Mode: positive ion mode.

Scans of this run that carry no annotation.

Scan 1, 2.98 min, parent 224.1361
79.0552:8 84.0478:8 89.0922:8 91.0537:60 92.0568:9 93.0701:62 94.0741:9 104.0569:11 105.0445:8 107.0458:18 118.9725:11 119.0477:27 121.0645:77 127.0376:8 136.0502:8 141.0938:10 141.9661:9 149.0229:10 149.1033:9 152.9996:9 163.0355:10 165.0547:100 165.0747:17 166.0581:18 181.0275:8 183.0558:12 195.0218:10 196.0300:8

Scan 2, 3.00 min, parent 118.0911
88.9319:10 101.9393:14 107.9830:3 118.0872:100

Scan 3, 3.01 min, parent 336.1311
84.0450:89 89.0396:51 91.0520:37 112.0338:33 132.9769:21 140.0484:26 145.0543:22 146.0591:97 147.0709:29 161.0673:20 162.0499:23 162.0605:27 181.1655:20 185.0724:21 188.0288:21 190.0521:100 191.0615:20 192.0573:21 199.0529:25 199.8896:20 227.0836:49 243.1380:20 255.0776:24 266.9254:22 274.0832:28 274.1111:25 316.8566:24 322.9540:21

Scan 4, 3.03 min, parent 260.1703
84.0442:29 84.9589:8 96.0517:4 102.0553:7 114.0906:100 130.0613:7 131.1177:94 131.1379:11 132.1273:7 136.9543:6 138.0907:15 148.0592:6 155.1169:20 155.1293:7 159.9688:14 176.9867:15 183.1127:5 197.1291:73 198.1326:4 242.1495:20 242.1633:5 243.1342:45 244.1438:5

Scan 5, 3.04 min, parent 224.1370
86.0568:13 91.0530:60 92.0612:9 93.0708:100 94.0414:19 102.0491:10 103.0529:18 107.0513:8 108.9140:7 110.0577:10 112.0062:11 119.0485:58 120.0837:11 121.0637:51 121.0839:10 122.0680:8 139.0339:10 146.9391:8 162.0772:14 164.0437:11 165.0533:87 165.0757:30 168.9641:9 170.0622:8 176.0348:11 184.0533:8 185.1015:9 222.1366:11

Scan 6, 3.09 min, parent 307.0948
84.0443:54 84.0563:19 85.0472:18 107.9934:16 130.0495:49 131.0501:21 142.0313:25 142.0519:22 145.0119:11 160.0070:14 162.0216:16 169.0596:21 177.0320:100 178.9164:14 179.0507:61 185.0345:15 214.0393:12 224.0550:25 231.0465:74 231.0497:65 231.0661:20 232.0473:14 233.0452:28 235.0212:91 244.0449:37 246.0877:12 267.0580:12 288.0592:24

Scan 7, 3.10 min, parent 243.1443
102.9868:17 117.0584:16 121.0873:17 128.1061:19 131.0580:16 132.9575:11 132.9752:17 134.9774:16 138.0915:20 143.0681:13 157.9873:26 160.0780:16 161.9700:12 165.9905:14 176.9846:19 179.9766:20 182.0919:16 184.0949:34 184.9204:15 186.9912:14 190.9642:17 197.1267:14 197.9982:15 201.1099:20 203.0205:17 211.1132:25 223.0113:17 241.1558:100

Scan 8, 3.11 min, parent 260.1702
84.0438:14 96.0424:7 114.0906:86 115.0983:6 130.0511:10 131.1174:66 138.0878:10 148.9911:4 153.9543:18 155.1189:24 156.1218:6 159.9732:10 176.9837:7 176.9869:6 194.9943:6 197.1279:100 198.1306:9 201.0892:7 242.1505:13 243.1345:36 243.1571:18 244.1378:10

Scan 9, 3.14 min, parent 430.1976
84.0463:6 92.0494:5 106.0661:4 121.0761:65 137.0709:16 175.0881:5 186.0992:5 187.0881:6 232.1077:35 233.0914:7 233.1079:5 250.1196:100 250.1580:5 251.1236:9 266.1164:24

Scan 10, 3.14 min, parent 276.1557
100.9695:6 114.9850:9 120.9593:5 128.0643:6 132.9954:14 134.9556:8 135.9466:9 147.9782:6 149.0255:17 153.9548:23 154.0770:5 156.9788:5 158.9730:14 174.0318:6 174.9884:6 176.9837:100 177.2229:5 177.9847:6 178.9935:5 194.9942:27 198.1468:5 200.0000:8 201.0470:5 202.9978:26 204.0295:5 230.1416:11 231.9927:5 236.0442:8

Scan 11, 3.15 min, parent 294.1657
85.0373:6 87.0320:10 101.0233:6 120.0446:8 127.0386:10 130.9984:6 132.1098:6 144.1001:23 149.0266:6 155.0895:6 160.1168:5 161.0790:6 183.0993:6 212.1278:22 212.1401:14 213.1293:8 230.1382:83 231.1463:22 242.1866:6 248.1514:26 248.1669:6 258.1357:46 258.1600:6 259.1350:7 276.1435:100 276.1610:22 277.1438:19 277.1660:6

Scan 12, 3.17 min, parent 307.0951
80.0479:7 84.0447:87 85.0399:18 116.0158:6 130.0500:100 131.0464:22 131.9935:7 140.0150:8 142.0331:7 142.0510:12 155.0588:7 162.0218:18 177.0329:60 179.0484:31 185.0388:18 199.0718:13 209.0026:8 211.0198:8 211.0713:7 231.0431:80 232.0464:12 233.0543:9 235.0203:55 243.0438:24 244.0494:7 245.0583:10 257.0757:25 291.0662:9

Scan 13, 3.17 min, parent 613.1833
130.0495:7 131.0449:6 155.0812:4 162.0223:6 177.0336:52 179.0495:14 181.0576:5 185.0369:12 199.0713:11 211.0165:5 231.0449:100 231.0683:6 232.0474:11 233.0397:10 235.0205:32 236.0221:6 257.0770:5 265.0287:9 288.0656:12 308.0928:4 355.0726:28 409.0860:5 484.1183:60 484.1672:4 485.1176:15 486.1116:8 538.1246:11 595.1409:8

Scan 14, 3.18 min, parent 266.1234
84.0447:64 85.0462:5 92.0488:50 109.0768:6 120.0447:52 121.0515:25 129.0653:7 130.0511:45 130.0638:12 132.0674:6 137.0717:100 138.0790:12 147.0907:21 175.0866:65 175.1001:13 176.0930:4 202.0986:5 203.0822:46 221.0883:5 248.1020:12 249.0832:14 250.0900:4 266.1214:8

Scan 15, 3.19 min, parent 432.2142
104.0480:6 121.0760:45 130.0498:5 186.1012:6 187.0880:5 232.1100:29 233.0909:6 233.1121:4 250.1195:100 251.1233:9 266.1149:12

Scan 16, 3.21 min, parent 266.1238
84.0445:63 92.0492:56 93.0535:5 102.0539:5 109.0766:7 120.0443:36 121.0512:21 129.0655:6 130.0502:34 130.0654:10 131.0528:7 137.0717:100 138.0749:12 147.0915:22 148.0941:4 175.0876:60 176.0897:9 202.0963:5 203.0821:41 204.0858:6 248.1025:18 249.0863:12

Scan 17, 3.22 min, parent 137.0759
92.0475:100 93.0548:42 95.0775:14 105.0367:29 106.0700:26 108.0674:37 120.0426:48 121.0637:23 125.0029:17

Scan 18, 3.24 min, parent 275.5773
96.0412:7 108.9588:7 125.9627:11 127.0376:22 132.9943:16 134.0613:7 153.9575:12 154.9638:8 154.9733:7 163.0023:7 163.9751:7 171.9982:9 174.9904:11 176.9852:100 178.9996:31 187.1880:8 194.9940:18 199.9935:7 202.9985:49 214.0572:7 219.0582:12 230.1392:11 231.1285:8 233.0478:8 236.0346:8 241.1395:7 258.1330:8 259.1498:9

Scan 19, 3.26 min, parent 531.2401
84.0439:4 92.0491:4 130.0489:5 137.0707:20 175.0859:11 203.0809:11 248.1017:4 249.0863:8 266.1141:100 267.1183:10

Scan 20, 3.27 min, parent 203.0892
84.9583:41 91.0549:17 92.0539:15 100.9710:13 102.9682:17 104.0475:13 115.9810:14 123.9679:16 125.8911:18 126.0491:13 129.9615:13 130.0661:100 132.0657:49 134.9614:13 134.9721:13 139.0935:13 146.0498:14 146.9939:17 147.0558:26 153.0053:13 158.0605:15 159.0918:17 164.1026:13 166.1266:13 168.9701:19 175.0882:28 177.0009:13 199.0443:19

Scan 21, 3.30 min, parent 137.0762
82.0779:13 91.9364:6 92.0492:100 92.8989:10 93.0554:16 94.0711:15 94.9551:6 95.0611:12 105.0367:17 105.0524:13 108.0706:14 109.0659:14 110.0609:10 122.0528:15 124.0480:8 126.9686:17 135.0521:7

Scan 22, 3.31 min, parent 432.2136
104.0514:7 121.0754:44 186.1008:6 187.0851:7 232.1084:33 232.1292:4 233.0899:7 233.1060:6 250.1197:100 250.1522:5 251.1246:17

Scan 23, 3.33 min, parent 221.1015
84.9624:22 91.0546:22 93.0686:14 104.0553:14 118.9424:14 119.0493:16 127.0876:14 130.0505:14 130.0645:23 130.0750:14 132.0467:43 132.0606:14 133.0493:14 136.9554:26 137.0770:15 149.9944:14 153.9563:53 157.0754:38 158.0613:72 159.0899:16 160.9722:15 162.9691:16 166.0556:20 167.0513:14 175.0859:100 176.9817:29 178.1280:37 191.0468:15

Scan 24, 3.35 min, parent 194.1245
79.0157:16 89.0561:15 90.9031:11 92.9004:9 95.0476:12 107.0490:36 117.9362:18 132.9928:13 135.0455:100 135.9395:14 137.0394:5 137.0627:13 148.9911:11 175.0188:12

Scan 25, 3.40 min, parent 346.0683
119.0476:7 129.1113:9 135.0292:20 136.0645:7 144.9585:5 147.1136:7 152.0570:100 153.0403:36 153.0472:22 153.0602:14 162.9691:8 171.0939:6 173.9834:8 199.8961:6 201.1230:6 209.8940:7 225.0874:6 236.8891:5 241.1158:7 249.2122:6 260.0007:6 269.0657:6 280.1328:5 300.9756:7 303.2826:6 305.0634:9 313.0939:6 324.9185:6

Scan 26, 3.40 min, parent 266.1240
84.0442:47 92.0490:56 93.0531:6 102.0552:6 106.0676:4 109.0764:8 120.0442:41 121.0530:17 122.0570:4 130.0493:27 130.0650:13 131.0553:8 132.0671:8 137.0715:100 138.0729:6 146.0780:4 147.0911:30 148.0617:5 174.1004:4 175.0864:72 175.1124:5 203.0809:40 204.1119:4 221.0905:5 248.1039:10 249.0866:6

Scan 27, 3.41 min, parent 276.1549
108.9580:9 116.9468:8 116.9671:11 121.0310:8 130.9809:7 134.9570:8 136.9525:9 136.9615:11 148.9911:30 149.0285:16 153.9551:8 163.9921:10 173.0619:8 174.9884:12 176.9852:100 177.0141:11 192.9898:11 194.0133:8 194.9980:25 195.0089:19 196.0027:7 201.0080:7 203.0017:28 219.0583:25 230.1417:10 230.1521:7 236.0340:23 258.1343:14

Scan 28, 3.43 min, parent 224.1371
77.0388:9 81.0797:11 91.0551:78 92.0622:19 93.0693:61 93.0919:14 95.0447:12 95.0521:11 103.0535:24 104.0569:12 105.0351:11 119.0488:38 121.0652:36 122.0679:23 135.0290:12 135.9645:10 142.9656:10 149.0360:12 155.0190:9 155.0724:11 155.9582:9 162.8597:11 165.0551:100 165.0717:46 166.0497:12 179.1622:10 203.9508:12 224.1389:77

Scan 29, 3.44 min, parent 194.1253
80.0574:17 81.0342:17 105.0430:14 105.0775:17 106.9262:5 107.0487:67 108.9940:6 113.9866:19 125.0034:49 129.0713:19 132.0782:14 134.0719:12 135.0434:100 135.0539:52 135.1767:8 136.0471:79 138.0664:15 168.8348:6 173.9834:14 176.0716:27 176.1080:23 179.1008:6 184.9933:14 188.9262:19 192.1423:15

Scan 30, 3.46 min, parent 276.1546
86.0596:8 87.1037:7 90.9454:11 114.9844:10 116.9659:12 118.9783:11 132.9962:30 135.9496:8 136.9529:21 137.9531:7 148.9929:45 149.0229:22 153.9557:10 153.9745:10 158.9733:25 167.0037:12 176.9846:100 177.9860:12 179.0002:23 182.0458:8 194.9954:42 202.9974:29 203.0118:8 204.0093:16 219.0363:19 221.0137:16 230.1437:38 236.0358:14

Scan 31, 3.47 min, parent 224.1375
79.0538:6 91.0543:100 93.0687:37 94.0750:17 95.0208:6 104.0569:10 116.9690:9 119.0460:6 121.0646:43 122.0612:7 138.9816:6 143.9264:9 152.0298:8 165.0524:97 165.0708:14 165.0826:10 166.0774:18 166.9623:11 168.1433:4 169.0378:5 177.0539:9 184.0285:6 201.9380:7 215.8977:8

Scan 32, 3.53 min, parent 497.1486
115.0885:69 115.1023:43 196.0612:71 208.0639:39 227.1545:43 227.8795:53 242.0866:43 244.0915:40 251.0644:39 265.8836:39 275.8755:46 278.1277:40 287.0803:43 314.0318:43 323.0917:40 357.9935:51 365.8330:57 407.8952:47 415.0931:97 419.3708:47 427.3712:43 433.1048:81 435.9794:50 441.9463:44 451.1147:64 451.1269:58 479.1088:100 480.1248:76

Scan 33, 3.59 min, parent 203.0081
84.0535:22 84.9583:20 84.9682:16 86.0625:21 101.9718:21 114.0553:24 115.9695:22 116.9706:15 118.9541:20 119.0193:16 131.9730:34 132.9805:15 134.9614:18 134.9810:17 135.9859:15 136.9545:100 138.9889:17 142.0519:17 148.9910:34 150.9803:16 150.9916:17 153.9954:15 154.9619:17 158.1144:20 175.0350:18 176.0247:16 177.9595:25 181.0420:16

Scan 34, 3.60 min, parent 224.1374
79.0538:13 81.0314:6 90.0487:11 91.0548:61 93.0702:100 94.0726:5 95.0462:7 103.0568:5 121.0648:35 128.0421:5 135.0308:5 135.0913:6 138.9798:5 143.0151:5 149.0304:6 155.0019:4 165.0555:82 166.0556:5 177.0559:5 194.9428:5 204.9533:6 209.0366:5

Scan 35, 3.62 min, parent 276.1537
132.9951:9 134.9591:5 136.9538:5 148.9898:14 153.9555:7 161.0674:4 163.9752:7 164.9823:4 174.9884:5 176.9841:100 177.9840:8 183.0310:4 191.0154:7 194.9953:33 197.0140:6 200.0050:7 202.9990:15 203.0183:6 218.0122:5 221.0316:4 223.0242:4 230.1266:6 230.1398:13 236.0358:11 238.0568:7 258.1341:5

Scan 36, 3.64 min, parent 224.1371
77.0388:16 82.0710:10 90.9454:9 91.0522:78 93.0697:79 93.0842:11 93.0967:8 95.0477:7 103.0563:28 103.0661:10 107.0498:7 111.0460:10 119.0493:9 120.0536:10 121.0640:60 135.0504:8 149.0211:8 156.9904:9 163.0278:8 163.0376:7 165.0541:100 165.0905:9 166.0607:16 174.9763:9 175.9963:10 186.0880:8 205.1046:7 210.0116:7

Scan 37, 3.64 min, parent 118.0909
108.9588:10 118.0880:100

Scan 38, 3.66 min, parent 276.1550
118.9416:6 118.9801:6 136.9549:9 148.9918:7 149.0226:15 153.9563:12 158.9762:7 162.9673:12 176.9848:100 179.0012:7 183.0329:5 194.9956:17 197.0129:5 202.9982:8 203.0141:8 205.0166:5 219.0571:6 221.0030:5 238.0545:6

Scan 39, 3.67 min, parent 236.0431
78.9994:25 88.9651:27 90.9017:21 107.0007:23 125.0013:27 127.0117:19 130.9792:19 131.0020:23 134.9739:21 136.9516:30 139.0250:29 145.9666:21 148.9904:37 152.0147:31 153.9536:30 156.0806:32 161.9876:27 172.1006:19 176.9852:84 186.9913:23 192.9792:24 193.0257:100 194.0013:23 194.9919:56 195.1266:31 209.0078:25 217.0148:21 230.0361:21

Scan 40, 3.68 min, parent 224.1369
77.0402:11 79.0538:10 84.0437:10 91.0548:64 93.0693:100 94.0741:14 99.0422:10 100.9680:9 103.0551:31 104.9567:12 119.0477:20 120.0570:21 121.0657:40 122.0055:12 136.9480:11 153.9878:10 163.0415:14 165.0216:11 165.0524:94 165.0621:33 165.0687:35 165.0924:12 166.0627:18 166.9505:11 168.9940:10 183.0041:12 193.0579:12 212.9590:13

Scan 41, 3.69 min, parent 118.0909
72.1958:18 72.9038:21 103.0615:100

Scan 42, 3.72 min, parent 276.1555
72.9391:5 106.9742:8 107.9481:5 118.9491:5 121.0351:5 125.9622:11 133.9479:5 136.9516:5 142.9767:5 148.9902:11 149.0264:13 150.9559:5 154.0790:5 158.9702:9 171.0840:5 176.9838:100 176.9982:21 178.9995:16 194.9949:39 196.0002:9 201.0488:7 203.0011:21 213.1243:6 213.8916:5 221.0140:11 230.1378:6 236.0584:8 258.1356:8

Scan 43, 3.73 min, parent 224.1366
78.9504:8 89.0388:7 91.0543:44 91.0681:7 92.0627:8 93.0680:51 94.0726:6 105.0477:8 117.9778:8 119.0360:6 119.0558:20 121.0662:26 121.0789:9 122.0782:6 130.0453:9 139.0232:11 139.0701:10 145.9093:5 149.0267:8 164.8762:6 165.0568:100 165.0736:16 165.0885:7 166.0568:30 170.8738:6 191.0362:9 203.8809:6 206.0857:8

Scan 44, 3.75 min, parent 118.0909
72.1308:20 88.9348:80 103.0599:100

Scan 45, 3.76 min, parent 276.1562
90.9747:5 118.9792:7 127.0825:5 130.9789:8 135.9485:8 136.9522:19 148.9800:10 148.9901:17 149.0360:6 153.0792:5 153.9540:15 154.0780:7 158.9776:10 158.9826:11 168.9781:5 172.1810:6 176.9855:100 178.9935:9 194.9929:24 195.0048:10 202.9958:14 218.0263:6 219.0356:10 221.0088:10 236.0321:11 237.0376:6 239.0807:6 259.1351:5

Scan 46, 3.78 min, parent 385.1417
88.0217:20 90.0201:6 119.0310:5 134.0268:53 136.0623:100 202.1055:4 250.0761:26 251.0669:5 275.0701:4 303.9496:4

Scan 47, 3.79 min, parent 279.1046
102.9449:9 118.9415:13 130.9765:8 132.9938:8 136.9526:32 146.0017:8 149.0244:68 150.9689:8 153.9561:29 154.9628:9 159.9774:11 162.9684:13 167.0336:7 176.9841:100 177.0113:11 178.9970:12 179.0123:12 183.0353:7 194.9915:10 195.9984:10 197.0104:10 197.0289:7 202.9968:22 205.0159:16 206.9940:8 219.0561:20 223.0259:12 236.0323:11

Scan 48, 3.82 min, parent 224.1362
78.0607:7 85.0317:6 90.0571:7 91.0532:42 92.0592:11 93.0698:34 99.0437:6 102.0492:5 103.0529:10 108.0420:7 108.0694:7 119.0360:7 120.0553:6 120.0670:7 121.0667:19 121.0823:7 122.0765:8 149.0248:6 163.0375:10 165.0543:100 166.0587:11 169.1055:9 177.0478:7 183.0766:9 194.0120:5 195.0112:6 202.9486:6 209.0078:7

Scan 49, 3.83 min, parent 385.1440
88.0206:18 134.0270:77 134.0568:4 136.0622:100 137.0634:10 250.0779:17

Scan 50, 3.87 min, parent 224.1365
79.0553:29 84.0563:14 84.9499:8 91.0545:72 91.0696:13 93.0704:56 93.0849:8 102.9481:8 103.0589:26 108.0802:10 115.0531:10 119.9396:9 121.0284:13 121.0679:38 123.0578:9 135.0486:10 135.0824:11 136.0627:23 150.0863:9 154.0980:14 161.9701:12 163.0630:9 165.0552:100 166.9465:13 170.0673:25 176.9806:9 183.0227:9 210.9821:11

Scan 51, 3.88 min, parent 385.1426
88.0217:47 96.0457:5 97.0279:5 119.0326:4 131.9639:5 134.0279:81 136.0628:100 137.0677:8 144.0697:5 158.0836:5 169.7889:4 193.0665:4 198.0715:5 204.9555:7 214.1088:4 216.9788:4 229.0087:5 232.0535:4 250.0785:18 253.8714:6 274.8746:5 297.0237:4 320.0392:5 339.0310:5 342.8780:6 342.8950:5 350.0384:4 360.4394:6
